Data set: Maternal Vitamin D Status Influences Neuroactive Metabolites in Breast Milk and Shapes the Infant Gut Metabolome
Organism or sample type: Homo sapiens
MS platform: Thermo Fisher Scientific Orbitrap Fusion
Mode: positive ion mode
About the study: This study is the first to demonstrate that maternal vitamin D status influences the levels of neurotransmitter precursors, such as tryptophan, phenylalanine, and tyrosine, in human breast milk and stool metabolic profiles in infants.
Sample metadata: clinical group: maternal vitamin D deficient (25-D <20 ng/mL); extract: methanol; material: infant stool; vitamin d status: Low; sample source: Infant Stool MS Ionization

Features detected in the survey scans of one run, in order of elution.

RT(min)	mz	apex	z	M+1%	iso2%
29.37	144.9821	1.7e5	-	-	-
29.43	112.0180	5.4e4	-	-	-
29.45	111.0203	1.7e5	-	-	-
29.47	139.9879	9.6e4	-	-	-
29.47	121.9662	3.5e4	-	-	-
29.50	396.3472	3.7e4	1	24	-
29.59	111.0203	1.6e5	-	-	-
29.59	146.9803	9.5e4	-	-	-
29.62	385.3465	1.0e5	-	-	-
29.62	416.3734	6.9e4	1	26	-
29.62	547.4391	6.0e4	-	-	-
29.62	615.4951	4.3e4	-	-	-
29.62	556.5295	4.0e4	-	-	-
29.62	529.5019	2.8e4	1	16	-
29.66	144.9821	1.6e5	-	-	-
29.66	643.5868	9.8e4	1	45	9
29.66	430.3315	9.1e4	1	33	-
29.66	338.3418	9.0e4	-	-	-
29.66	528.4986	8.8e4	-	-	-
29.66	146.9803	7.6e4	-	-	-
29.66	520.5087	6.8e4	1	33	-
29.66	147.9311	5.7e4	-	-	-
29.66	641.4781	5.0e4	1	47	-
29.66	380.2094	3.6e4	1	20	-
29.66	589.4800	3.6e4	-	-	-
29.66	560.5009	3.4e4	1	48	-
29.66	549.4276	3.3e4	-	-	-
29.66	557.4537	3.2e4	-	-	-
29.66	284.2948	3.0e4	1	19	-
29.66	121.9662	2.8e4	-	-	-
29.71	100.5100	2.8e4	-	-	-
29.73	146.9803	6.5e4	1	9	-
29.76	111.0203	1.6e5	-	-	-
29.76	146.9803	8.9e4	-	-	-
29.76	137.0249	3.0e4	-	-	-
29.82	283.2632	1.4e5	1	19	-
29.82	604.4856	4.0e4	-	-	-
29.82	520.5085	3.8e4	-	-	-
29.82	409.2715	3.3e4	-	-	-
29.82	265.2526	3.3e4	1	22	-
29.84	146.9803	8.2e4	-	-	-
29.91	139.9879	1.2e5	-	-	-
29.91	432.3597	4.3e4	-	-	-
29.91	415.3571	3.9e4	1	31	-
29.92	111.0203	1.7e5	-	-	-
29.93	112.0180	7.5e4	-	-	-
29.96	139.9879	1.2e5	-	-	-
29.97	100.5100	3.1e4	-	-	-
29.99	310.3104	1.2e5	1	20	-
29.99	146.9803	8.6e4	-	-	-
30.06	139.9879	1.3e5	-	-	-
30.06	539.5225	3.6e4	-	-	-
30.06	156.9907	3.0e4	-	-	-
30.07	144.9821	1.8e5	-	-	-
30.07	146.9803	8.9e4	-	-	-
30.07	217.1047	5.5e4	-	-	-
30.07	121.9662	2.9e4	-	-	-
30.10	139.9879	1.2e5	-	-	-
30.12	112.0180	7.6e4	-	-	-
30.12	100.5100	3.5e4	-	-	-
30.17	149.9308	4.0e4	-	-	-
30.18	139.9879	1.3e5	-	-	-
30.18	146.9803	8.8e4	-	-	-
30.18	141.9833	5.4e4	1	6	-
30.19	124.0869	1.8e5	-	-	-
30.20	100.5100	3.0e4	-	-	-
30.21	111.0205	1.0e5	-	-	-
30.25	112.0180	8.4e4	-	-	-
30.26	325.3102	1.5e5	1	29	-
30.32	124.0870	1.7e5	-	-	-
30.37	112.0180	9.0e4	-	-	-
30.38	539.5226	3.0e4	-	-	-
30.38	139.9879	1.5e5	-	-	-
30.42	100.5100	3.3e4	-	-	-
30.44	146.9803	7.6e4	-	-	-
30.46	139.9879	1.2e5	1	7	53
30.54	156.9907	2.9e4	-	-	-
30.58	144.9821	1.4e5	-	-	-
30.58	112.0181	9.0e4	-	-	-
30.58	100.5100	3.4e4	-	-	-
30.59	149.9308	3.7e4	-	-	-
30.61	111.0204	1.2e5	-	-	-
30.61	529.4615	3.4e4	1	41	-
30.64	139.9879	1.1e5	-	-	-
30.65	136.0215	1.5e5	-	-	-
30.67	100.5100	3.1e4	-	-	-
30.70	641.5714	3.5e4	-	-	-
30.70	548.4418	3.1e4	-	-	-
30.75	144.9821	1.1e5	-	-	-
30.78	124.0869	1.0e5	-	-	-
30.79	124.0869	9.1e4	-	-	-
30.81	643.5870	1.7e5	-	-	-
30.81	556.5298	1.4e5	1	39	-
30.81	585.2704	6.1e4	1	32	-
30.81	589.4801	4.1e4	-	-	-
30.81	583.4694	4.0e4	1	36	-
30.82	139.9879	1.5e5	-	-	-
30.82	144.9821	1.2e5	-	-	-
30.82	603.4924	8.9e4	-	-	-
30.82	615.4954	6.1e4	-	-	-
30.82	641.4782	5.1e4	-	-	-
30.82	614.5431	4.0e4	1	15	-
30.82	610.5399	2.7e4	-	-	-
30.85	385.3313	1.2e5	-	-	-
30.85	283.2632	1.1e5	1	19	-
30.85	613.5397	9.6e4	-	-	-
30.85	561.4875	8.1e4	1	41	-
30.85	635.5216	7.7e4	1	58	-
30.85	512.4755	7.5e4	1	22	-
30.85	644.5899	7.4e4	-	-	-
30.85	547.4392	6.6e4	-	-	-
30.85	407.3132	6.6e4	1	26	-
30.85	367.3360	6.5e4	1	25	-
30.85	639.5557	3.8e4	1	43	-
30.85	265.2526	3.7e4	-	-	-
30.85	483.4408	2.8e4	-	-	-
30.85	475.3997	2.7e4	-	-	-
30.90	144.9821	1.1e5	-	-	-
30.90	386.3347	3.1e4	1	11	-
30.91	100.5100	2.9e4	-	-	-
30.93	203.0811	7.4e4	-	-	-
30.94	136.0216	1.7e5	-	-	-
30.94	156.9907	2.7e4	-	-	-
30.96	136.0216	1.1e5	-	-	-
30.98	643.5871	1.2e5	1	51	7
30.98	144.9821	1.1e5	-	-	-
30.98	556.5297	1.1e5	1	35	-
30.98	613.5397	8.1e4	-	-	-
30.98	561.4875	7.6e4	-	-	-
30.98	512.4755	7.0e4	-	-	-
30.98	615.4954	6.5e4	1	38	-
30.98	547.4392	6.1e4	1	44	-
30.98	641.4782	4.4e4	-	-	-
30.98	589.4801	3.1e4	-	-	-
30.99	111.0203	1.8e5	-	-	-
30.99	100.5100	2.8e4	-	-	-
31.01	562.4910	2.8e4	-	-	-
31.03	111.0203	1.5e5	-	-	-
31.03	139.9879	1.5e5	-	-	-
31.04	156.9907	3.3e4	-	-	-
31.05	111.0204	1.8e5	-	-	-
31.05	144.9821	1.3e5	-	-	-
31.06	100.5100	2.7e4	-	-	-
31.10	139.9879	1.3e5	-	-	-
31.15	144.9821	1.5e5	-	-	-
31.15	139.9879	1.4e5	-	-	-
31.15	112.0180	8.9e4	-	-	-
31.15	603.4928	8.0e4	-	-	-
31.15	512.4755	6.8e4	-	-	-
31.15	146.9803	6.7e4	-	-	-
31.15	613.5398	6.5e4	1	43	11
31.15	367.3361	5.1e4	-	-	-
31.15	261.1309	4.7e4	-	-	-
31.15	615.4956	4.7e4	1	48	-
31.15	547.4393	4.0e4	-	-	-
31.15	217.1047	3.4e4	-	-	-
31.15	429.3728	3.0e4	1	26	-
31.16	604.4859	4.8e4	1	17	-
31.18	111.0203	1.7e5	-	-	-
31.22	635.5217	1.1e5	1	50	16
31.22	603.4826	1.0e5	-	-	-
31.22	561.4877	9.9e4	1	48	-
31.22	534.4576	7.5e4	-	-	-
31.22	583.4696	5.5e4	-	-	-
31.22	639.5559	4.1e4	-	-	-
31.22	568.4273	4.0e4	1	51	12
31.22	589.4802	3.1e4	-	-	-
31.22	299.1389	3.0e4	1	18	-
31.23	139.9881	7.8e4	-	-	-
31.23	100.5100	3.0e4	-	-	-
31.24	139.9879	1.7e5	-	-	-
31.28	144.9822	1.2e5	-	-	-
31.29	112.0180	8.3e4	-	-	-
31.29	146.9803	8.0e4	-	-	-
31.29	149.9307	4.2e4	-	-	-
31.33	124.0869	1.7e5	-	-	-
31.33	139.9879	1.5e5	-	-	-
31.33	584.2627	1.2e5	-	-	-
31.33	141.9833	7.1e4	-	-	-
31.33	338.3418	4.3e4	-	-	-
31.33	581.2394	3.7e4	1	33	-
31.33	583.2550	3.6e4	-	-	-
31.33	112.0180	6.3e4	-	-	-
31.37	139.9879	1.7e5	-	-	-
31.37	635.5218	5.7e4	-	-	-
31.37	112.0180	7.9e4	-	-	-
31.38	147.9311	4.2e4	-	-	-
31.41	139.9878	9.4e4	-	-	-
31.42	112.0180	8.0e4	-	-	-
31.43	144.9823	8.8e4	-	-	-
31.43	203.0811	6.6e4	-	-	-
31.46	141.9833	8.9e4	1	5	16
31.46	146.9803	8.3e4	-	-	-
31.46	644.5898	3.2e4	-	-	-
31.49	511.4721	1.7e5	1	32	-
31.49	587.2858	1.1e5	1	37	-
31.49	584.2624	6.7e4	-	-	-
31.49	586.2773	6.7e4	-	-	-
31.49	338.3418	6.6e4	1	25	-
31.49	561.4875	6.1e4	1	39	-
31.49	207.0176	5.7e4	-	-	-
31.49	165.9910	5.1e4	-	-	-
31.49	613.5397	4.6e4	1	47	11
31.49	635.5218	4.5e4	1	61	-
31.49	528.4987	4.3e4	1	39	-
31.49	156.9907	4.2e4	-	-	-
31.49	121.9662	3.0e4	-	-	-
31.49	184.0015	3.0e4	1	7	35
31.49	583.4695	2.9e4	-	-	-
31.49	583.2549	2.9e4	-	-	-
31.51	144.9821	1.8e5	-	-	-
31.51	643.5870	5.4e4	-	-	-
31.51	217.1047	4.7e4	-	-	-
31.51	305.1571	3.3e4	1	12	-
31.51	184.9856	3.1e4	-	-	-
31.51	207.1241	2.9e4	-	-	-
31.51	112.0180	9.3e4	-	-	-
31.57	146.9803	9.9e4	-	-	-
31.57	379.2386	2.8e4	-	-	-
31.62	111.0204	1.5e5	-	-	-
31.63	144.9821	1.6e5	-	-	-
31.66	144.9822	1.1e5	-	-	-
31.68	146.9803	6.4e4	-	-	-
31.69	112.0181	7.3e4	-	-	-
31.72	112.0180	8.3e4	-	-	-
31.75	146.9803	7.5e4	-	-	-
31.79	147.9311	5.1e4	-	-	-
31.79	156.9907	3.9e4	-	-	-
31.80	144.9821	1.7e5	-	-	-
31.81	100.5100	3.6e4	-	-	-
31.82	139.9879	1.7e5	-	-	-
31.82	584.2625	9.1e4	-	-	-
31.82	585.2695	8.7e4	-	-	-
31.82	603.4823	6.8e4	1	59	10
31.82	603.4922	4.1e4	-	-	-
31.82	165.9910	4.0e4	1	7	-
31.83	556.5297	3.1e4	-	-	-
31.88	139.9881	1.1e5	-	-	-
31.97	139.9879	1.2e5	-	-	-
31.97	144.9821	1.7e5	-	-	-
31.97	528.4988	5.4e4	1	35	-
31.98	112.0180	7.4e4	-	-	-
32.02	112.0180	7.8e4	-	-	-
32.04	146.9803	8.0e4	-	-	-
32.07	144.9821	1.8e5	-	-	-
32.07	139.9879	1.5e5	-	-	-
32.07	511.4721	1.5e5	1	36	-
32.07	561.4876	7.6e4	1	31	7
32.07	556.5297	6.3e4	1	32	-
32.07	247.1666	6.2e4	-	-	-
32.07	147.9311	5.2e4	-	-	-
32.07	583.4695	4.4e4	1	43	-
32.07	401.3415	3.4e4	-	-	-
32.07	583.2549	3.2e4	-	-	-
32.07	388.3422	3.1e4	-	-	-
32.07	416.3735	3.1e4	1	37	-
32.07	564.5349	2.8e4	1	46	-
32.07	549.4280	2.8e4	1	35	-
32.08	146.9803	9.8e4	-	-	-
32.08	121.9662	2.8e4	-	-	-
32.10	139.9880	1.5e5	-	-	-
32.10	156.9907	3.5e4	-	-	-
32.11	111.0203	1.4e5	-	-	-
32.12	112.0182	5.6e4	-	-	-
32.13	144.9821	1.9e5	-	-	-
32.13	112.0180	1.0e5	-	-	-
32.20	144.9822	1.4e5	-	-	-
32.20	124.0870	1.6e5	-	-	-
32.21	146.9803	7.6e4	-	-	-
32.21	147.9311	4.5e4	-	-	-
32.22	111.0203	1.7e5	-	-	-
32.25	589.3011	4.6e4	1	42	-
32.25	604.4857	3.1e4	-	-	-
32.27	111.0203	1.4e5	-	-	-
32.29	124.0869	1.9e5	-	-	-
32.30	144.9821	1.7e5	-	-	-
32.30	112.0180	1.0e5	-	-	-
32.30	162.0761	6.8e4	1	8	-
32.30	100.5100	4.0e4	-	-	-
32.30	399.3470	2.9e4	-	-	-
32.31	643.5869	5.9e4	1	41	9
32.32	139.9879	1.3e5	-	-	-
32.36	112.0180	6.5e4	-	-	-
32.40	139.9879	1.6e5	-	-	-
32.40	561.4876	6.5e4	-	-	-
32.43	124.0870	1.7e5	-	-	-
32.48	111.0203	1.2e5	-	-	-
32.50	112.0180	6.9e4	-	-	-
32.58	112.0180	8.5e4	-	-	-
32.58	144.9821	1.8e5	-	-	-
32.58	139.9879	1.7e5	-	-	-
32.58	146.9803	8.1e4	-	-	-
32.58	338.3418	7.4e4	1	23	-
32.58	391.2843	7.0e4	1	24	-
32.58	188.9577	6.0e4	1	7	-
32.58	561.4875	5.2e4	-	-	-
32.58	147.9311	5.2e4	-	-	-
32.58	217.1047	4.1e4	-	-	-
32.59	156.9907	3.6e4	-	-	-
32.60	139.9879	1.2e5	1	7	-
32.61	112.0181	9.2e4	-	-	-
32.64	144.9821	1.6e5	-	-	-
32.72	603.4920	4.9e4	-	-	-
32.72	644.5899	3.6e4	-	-	-
32.75	144.9821	1.8e5	-	-	-
32.75	165.9910	4.8e4	-	-	-
32.77	144.9822	1.5e5	-	-	-
32.79	247.1666	5.7e4	1	15	-
32.79	149.9308	5.3e4	-	-	-
32.79	388.3422	2.9e4	-	-	-
32.80	112.0180	8.1e4	-	-	-
32.80	561.4874	5.4e4	-	-	-
32.80	261.1309	5.3e4	-	-	-
32.80	217.1047	4.4e4	-	-	-
32.80	604.4857	3.2e4	-	-	-
32.80	121.9662	3.1e4	-	-	-
32.80	349.1834	3.0e4	-	-	-
32.80	184.9856	2.9e4	-	-	-
32.80	528.4986	2.9e4	-	-	-
32.86	139.9879	1.8e5	-	-	-
32.86	144.9821	1.7e5	-	-	-
32.86	533.4541	1.3e5	1	39	-
32.86	511.4721	1.0e5	1	37	-
32.86	394.3009	9.6e4	-	-	-
32.86	141.9833	8.0e4	-	-	-
32.86	596.5973	6.7e4	1	40	13
32.86	643.5870	5.2e4	-	-	-
32.93	305.1571	3.9e4	-	-	-
32.94	100.5100	4.3e4	-	-	-
32.95	139.9879	1.3e5	-	-	-
32.97	124.0869	1.8e5	-	-	-
33.00	112.0180	8.3e4	-	-	-
33.03	139.9880	1.1e5	-	-	-
33.05	144.9821	1.4e5	-	-	-
33.06	112.0180	6.1e4	-	-	-
33.09	139.9879	1.3e5	-	-	-
33.10	603.4824	5.7e4	-	-	-
33.13	124.0870	1.8e5	-	-	-
33.13	144.9822	1.6e5	-	-	-
33.13	112.0180	8.6e4	-	-	-
33.14	139.9879	1.6e5	-	-	-
33.15	111.0204	1.1e5	-	-	-
33.18	190.9574	5.1e4	-	-	-
33.18	144.9823	8.2e4	-	-	-
33.22	136.0216	1.8e5	-	-	-
33.23	139.9879	1.6e5	-	-	-
33.27	111.0203	1.5e5	-	-	-
33.29	144.9822	9.6e4	-	-	-
33.35	603.4922	3.1e4	-	-	-
33.35	136.0216	1.7e5	-	-	-
33.35	111.0203	1.1e5	-	-	-
33.38	111.0203	1.2e5	-	-	-
33.44	111.0204	7.6e4	-	-	-
33.46	136.0216	1.4e5	-	-	-
33.49	339.3452	1.4e5	-	-	-
33.49	124.0870	1.1e5	-	-	-
33.49	162.0761	4.9e4	1	6	-
33.49	100.5100	3.3e4	-	-	-
33.49	305.1571	3.2e4	-	-	-
33.49	184.9856	2.8e4	-	-	-
33.51	124.0871	6.1e4	-	-	-
33.54	561.4876	3.0e4	-	-	-
33.58	136.0216	1.2e5	-	-	-
33.58	207.0176	2.9e4	-	-	-
33.59	124.0870	9.5e4	-	-	-
33.61	547.4392	3.5e4	1	33	-
33.63	111.0203	1.6e5	-	-	-
33.63	100.5100	3.5e4	-	-	-
33.68	111.0203	1.5e5	-	-	-
33.68	136.0216	1.3e5	-	-	-
33.68	124.0869	9.9e4	-	-	-
33.68	643.5870	4.9e4	1	51	11
33.68	391.2843	3.9e4	-	-	-
33.68	149.9308	3.3e4	-	-	-
33.68	547.4392	3.1e4	1	34	-
33.68	259.1904	2.8e4	1	18	-
33.68	139.9879	1.2e5	-	-	-
33.68	533.4542	1.1e5	1	35	-
33.68	511.4721	8.2e4	1	35	-
33.68	141.9833	4.8e4	-	-	-
33.68	528.4986	2.8e4	1	38	-
33.75	124.0870	6.7e4	-	-	-
33.75	643.5874	4.9e4	-	-	-
33.76	136.0216	8.1e4	-	-	-
33.77	111.0203	9.1e4	-	-	-
33.77	124.0870	7.2e4	-	-	-
33.80	136.0216	8.9e4	-	-	-
33.80	391.2844	3.5e4	-	-	-
33.83	111.0203	9.6e4	-	-	-
33.87	111.0203	1.3e5	-	-	-
33.87	112.0180	4.6e4	-	-	-
33.89	533.4543	1.1e5	-	-	-
33.89	139.9879	1.0e5	-	-	-
33.89	141.9833	4.3e4	-	-	-
33.89	207.0175	2.7e4	-	-	-
33.90	136.0216	9.7e4	-	-	-
33.90	124.0870	7.8e4	-	-	-
33.90	511.4723	7.4e4	1	39	-
33.90	144.9822	6.0e4	1	5	-
33.90	147.9311	3.5e4	-	-	-
